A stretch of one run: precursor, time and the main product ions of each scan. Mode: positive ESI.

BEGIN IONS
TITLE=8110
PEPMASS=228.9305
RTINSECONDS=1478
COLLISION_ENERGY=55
50.2706 764
55.5014 812
62.9390 789
92.2452 862
98.6859 941
103.4329 898
105.3929 801
120.3610 906
121.8422 999
176.8999 918
END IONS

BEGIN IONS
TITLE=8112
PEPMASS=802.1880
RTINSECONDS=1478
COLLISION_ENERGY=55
156.0631 807
180.0958 848
243.2635 846
310.8801 999
510.0645 910
END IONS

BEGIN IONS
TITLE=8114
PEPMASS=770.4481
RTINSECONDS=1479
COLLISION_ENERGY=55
58.6648 702
61.5790 634
71.3146 722
83.8229 869
89.4188 853
114.2277 868
405.6466 838
503.1817 999
646.9683 999
END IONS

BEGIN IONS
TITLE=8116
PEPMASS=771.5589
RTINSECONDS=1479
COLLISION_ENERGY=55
58.9197 786
61.0209 704
67.0253 766
149.9517 955
691.4579 999
695.7327 938
737.7339 849
END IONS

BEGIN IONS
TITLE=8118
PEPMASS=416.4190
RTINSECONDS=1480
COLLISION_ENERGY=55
53.0235 846
90.0922 818
118.0659 853
155.8446 968
236.2157 999
347.7666 994
END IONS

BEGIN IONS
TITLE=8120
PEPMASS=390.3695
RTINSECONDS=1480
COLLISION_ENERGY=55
76.8380 855
83.2435 868
92.4298 929
132.3052 832
199.9910 999
261.1121 999
310.5210 983
END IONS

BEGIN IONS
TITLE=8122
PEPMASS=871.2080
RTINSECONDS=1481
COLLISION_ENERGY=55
75.9657 886
168.1805 846
307.2796 955
522.2496 984
549.0950 999
END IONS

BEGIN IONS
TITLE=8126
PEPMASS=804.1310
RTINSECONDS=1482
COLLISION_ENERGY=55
178.1618 871
271.2339 999
406.7553 876
436.7253 877
791.1158 865
END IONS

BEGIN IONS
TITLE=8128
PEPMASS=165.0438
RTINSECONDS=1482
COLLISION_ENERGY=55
59.6619 735
60.4726 680
64.9798 791
82.7521 744
84.2260 844
100.4001 954
102.0681 853
123.3478 999
END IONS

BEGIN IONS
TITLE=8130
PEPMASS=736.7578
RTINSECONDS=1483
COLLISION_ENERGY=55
57.5200 699
58.6421 756
63.9880 733
148.6382 822
150.3505 793
155.3591 793
418.5796 999
538.4442 839
END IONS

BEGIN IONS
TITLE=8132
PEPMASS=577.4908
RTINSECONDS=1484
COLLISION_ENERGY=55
50.0328 622
100.9825 999
127.9517 867
182.0887 945
286.1531 850
509.5368 898
END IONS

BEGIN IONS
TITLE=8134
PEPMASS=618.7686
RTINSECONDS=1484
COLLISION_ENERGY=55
232.7747 875
292.0553 867
411.1979 999
501.3590 901
560.8796 819
END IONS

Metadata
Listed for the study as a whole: Human (Intestinal bacteria), Mouse (Intestinal bacteria), Bacteroides (B.fragilis and B.thetaiotaomicron)
Acquired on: Thermo Q-Exactive HF
Material: microbial cells
Method: Fmoc-derivatization-LC-HRMS
Time: 24 h
Treatment: 13C-labelled inulin tracer
Sample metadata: sample source: mouse feces
Title: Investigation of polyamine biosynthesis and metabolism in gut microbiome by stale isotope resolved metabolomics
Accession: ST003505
